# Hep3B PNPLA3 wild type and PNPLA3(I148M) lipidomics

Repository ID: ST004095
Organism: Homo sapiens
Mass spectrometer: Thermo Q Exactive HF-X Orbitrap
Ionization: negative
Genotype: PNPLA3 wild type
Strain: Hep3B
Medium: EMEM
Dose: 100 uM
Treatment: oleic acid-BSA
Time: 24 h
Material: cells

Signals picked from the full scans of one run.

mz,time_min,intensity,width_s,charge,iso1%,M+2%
720.5897,24.63,7.1e4,63,-,-,-
611.5624,24.65,1.9e5,187,-,-,-
677.5436,24.65,7.0e4,81,-,-,-
815.6041,24.66,1.7e5,97,-,-,-
1095.8528,24.66,1.2e5,99,-,-,-
841.6272,24.66,4.6e4,95,-,-,-
485.4197,24.71,1.1e5,162,-,-,-
741.5691,24.71,4.1e4,19,1,62,-
769.5700,24.75,1.3e5,98,-,-,-
719.5865,24.75,1.3e5,154,-,-,-
248.8899,24.75,4.3e4,25,-,-,-
1079.8582,24.77,4.5e4,29,-,-,-
280.8983,24.78,4.1e4,21,-,-,-
556.5019,24.80,1.6e5,187,1,27,-
657.4745,24.80,7.6e4,41,-,-,-
1097.8594,24.80,4.0e4,20,-,-,-
799.6094,24.81,1.2e5,98,-,-,-
860.5903,24.83,2.6e5,97,-,-,-
762.6008,24.83,2.4e5,98,-,-,-
764.6077,24.83,4.2e4,32,-,-,-
249.0301,24.83,4.0e4,14,-,-,-
777.6338,24.84,1.1e5,99,-,-,-
721.5855,24.84,6.0e4,30,-,-,-
781.6075,24.85,5.8e4,86,-,-,-
713.5376,24.85,4.9e4,47,-,-,-
685.5055,24.87,5.7e4,60,-,-,-
659.4538,24.87,4.0e4,38,-,-,-
742.9223,24.87,4.0e4,31,-,-,-
793.6290,24.88,3.0e5,98,-,-,-
1096.8565,24.90,9.6e4,97,-,-,-
629.4430,24.91,6.2e4,56,1,42,-
649.5117,24.91,5.8e4,134,1,39,-
795.5874,24.93,5.9e4,42,-,-,-
763.6043,24.94,1.3e5,96,-,-,-
214.4355,24.94,7.2e4,29,-,-,-
299.9189,24.97,2.8e5,142,1,12,-
229.9369,24.99,5.1e4,14,-,-,-
823.6234,24.99,4.4e4,48,-,-,-
245.9834,24.99,4.4e4,21,-,-,-
825.6318,24.99,4.3e4,40,-,-,-
843.5925,25.00,2.7e5,57,1,56,22
232.9300,25.00,1.2e5,12,1,15,-
815.5621,25.00,5.0e4,68,1,59,-
236.9299,25.02,3.5e5,5,-,-,-
233.9302,25.02,2.5e5,9,-,-,-
204.9399,25.02,2.4e5,6,-,-,-
234.9291,25.02,2.0e5,6,-,-,-
230.9313,25.02,2.0e5,6,-,-,-
202.9391,25.02,1.7e5,8,-,-,-
792.8605,25.02,1.1e5,5,-,-,-
206.9420,25.02,1.1e5,6,-,-,-
203.9404,25.02,1.1e5,7,-,-,-
390.8708,25.02,4.9e4,17,1,36,-
656.8852,25.03,3.4e5,5,-,-,-
536.8840,25.03,2.8e5,5,-,-,-
604.8717,25.03,2.2e5,5,-,-,-
724.8726,25.03,2.0e5,5,1,14,-
672.8593,25.03,1.8e5,4,-,-,-
238.9318,25.03,1.7e5,5,-,-,-
367.9065,25.03,1.5e5,8,1,13,-
288.1398,25.03,1.5e5,10,-,-,-
650.8673,25.03,1.5e5,6,1,12,-
740.8467,25.03,1.1e5,4,-,-,-
435.8938,25.03,9.4e4,6,-,-,-
634.8910,25.03,8.5e4,5,-,-,-
718.8550,25.03,8.1e4,5,-,-,-
860.8486,25.03,7.1e4,5,-,-,-
808.8339,25.03,6.8e4,5,-,-,-
371.9009,25.03,6.6e4,7,-,-,-
786.8427,25.03,6.6e4,5,-,-,-
439.8881,25.03,5.6e4,5,-,-,-
702.8788,25.03,5.6e4,5,-,-,-
229.0899,25.03,4.4e4,10,-,-,-
770.8660,25.03,3.9e4,5,-,-,-
202.9284,25.05,3.6e5,11,-,-,-
400.9091,25.05,3.4e5,5,-,-,-
446.9053,25.05,3.3e5,6,-,-,-
468.8964,25.05,3.1e5,5,-,-,-
430.9281,25.05,2.6e5,5,1,22,12
514.8925,25.05,2.0e5,6,1,14,-
582.8800,25.05,1.9e5,5,1,7,-
498.9158,25.05,1.6e5,6,1,24,-
566.9032,25.05,1.2e5,6,1,21,-
394.8921,25.05,9.6e4,5,-,-,-
462.8798,25.05,8.3e4,5,-,-,-
336.9416,25.05,7.6e4,5,-,-,-
530.8666,25.05,7.3e4,5,-,-,-
484.8707,25.05,6.2e4,4,-,-,-
396.8906,25.05,6.1e4,5,-,-,-
598.8541,25.05,5.9e4,5,-,-,-
274.0878,25.05,5.3e4,9,-,-,-
666.8419,25.05,5.0e4,5,-,-,-
404.9295,25.05,4.8e4,5,-,-,-
624.8672,25.05,4.7e4,6,-,-,-
472.9164,25.05,4.3e4,5,-,-,-
506.9814,25.05,4.2e4,12,-,-,-
260.0356,25.05,4.2e4,17,-,-,-
254.9167,25.05,4.1e4,5,-,-,-
620.8458,25.05,3.9e4,5,-,-,-
734.8317,25.05,3.8e4,5,-,-,-
280.9082,25.05,3.8e4,3,-,-,-
266.9325,25.05,3.7e4,4,-,-,-
272.9591,25.06,1.3e5,5,-,-,-
328.9034,25.06,9.9e4,5,-,-,-
260.9163,25.06,8.7e4,6,-,-,-
362.8754,25.06,8.2e4,11,1,40,-
492.8985,25.06,7.7e4,5,-,-,-
326.9046,25.06,7.1e4,5,-,-,-
268.9541,25.06,6.4e4,5,-,-,-
303.9132,25.06,6.1e4,11,-,-,-
560.8860,25.06,5.0e4,6,-,-,-
340.9463,25.06,4.7e4,4,-,-,-
258.9172,25.06,4.3e4,5,-,-,-
673.4816,25.06,4.3e4,25,-,-,-
408.9338,25.06,4.0e4,6,-,-,-
476.9212,25.06,4.0e4,5,-,-,-
274.9565,25.06,3.8e4,5,-,-,-
288.9365,25.08,2.6e5,11,1,21,12
356.9239,25.08,1.1e5,6,-,-,-
424.9110,25.08,9.5e4,5,-,-,-
262.9117,25.08,4.0e4,7,-,-,-
219.8782,25.13,2.7e5,15,-,-,-
220.8771,25.13,2.7e5,15,-,-,-
216.8792,25.13,2.3e5,10,-,-,-
224.8799,25.13,1.7e5,10,-,-,-
221.8784,25.13,1.7e5,9,-,-,-
218.8775,25.13,1.4e5,15,-,-,-
225.8970,25.13,1.1e5,6,-,-,-
788.5460,25.13,4.2e4,16,1,42,26
440.8887,25.15,6.5e4,23,-,-,-
508.8758,25.15,4.3e4,30,-,-,-
638.8340,25.15,3.8e4,23,-,-,-
804.5763,25.16,3.0e5,8,1,47,14
776.5453,25.16,1.4e5,4,1,42,-
830.5923,25.16,1.2e5,8,1,52,22
372.9014,25.16,1.1e5,19,1,8,-
802.5611,25.16,8.3e4,7,1,41,-
797.6040,25.16,5.1e4,4,-,-,-
778.5595,25.16,5.1e4,8,-,-,-
699.4974,25.16,4.0e4,7,1,38,-
203.0597,25.18,1.9e5,21,1,8,-
352.8536,25.18,7.8e4,4,-,-,-
348.8592,25.18,6.8e4,10,1,17,-
256.8739,25.18,6.8e4,8,1,9,70
217.1120,25.18,6.6e4,15,-,-,-
235.0847,25.19,4.2e4,16,-,-,-
232.7636,25.21,1.6e5,13,-,-,-
234.7611,25.21,1.1e5,14,-,-,-
214.8789,25.21,8.6e4,11,-,-,-
322.8866,25.21,7.5e4,15,-,-,-
434.8717,25.21,7.1e4,17,-,-,-
242.9942,25.21,6.9e4,94,-,-,-
502.8593,25.21,5.2e4,17,-,-,-
212.8948,25.21,5.1e4,18,-,-,-
230.9555,25.21,4.5e4,24,-,-,-
230.7660,25.23,8.7e4,16,-,-,-
236.7587,25.23,3.8e4,13,-,-,-
570.8466,25.24,4.1e4,25,1,13,-
352.8536,25.26,9.8e4,4,-,-,-
539.7869,25.26,7.2e4,6,-,-,-
660.7091,25.26,7.0e4,7,1,21,-
469.7810,25.26,6.7e4,9,-,-,-
511.7918,25.26,4.6e4,8,1,25,-
557.8335,25.26,4.4e4,9,-,-,-
256.9550,25.28,4.9e4,26,-,-,-
242.4978,25.33,4.0e4,46,-,-,-
776.5453,25.50,4.4e4,6,-,-,-
232.9309,26.27,1.5e5,4,-,-,-
390.8704,26.27,1.4e5,4,-,-,-
299.9190,26.27,1.2e5,4,-,-,-
233.9302,26.27,8.9e4,4,-,-,-
229.9369,26.27,8.0e4,4,-,-,-
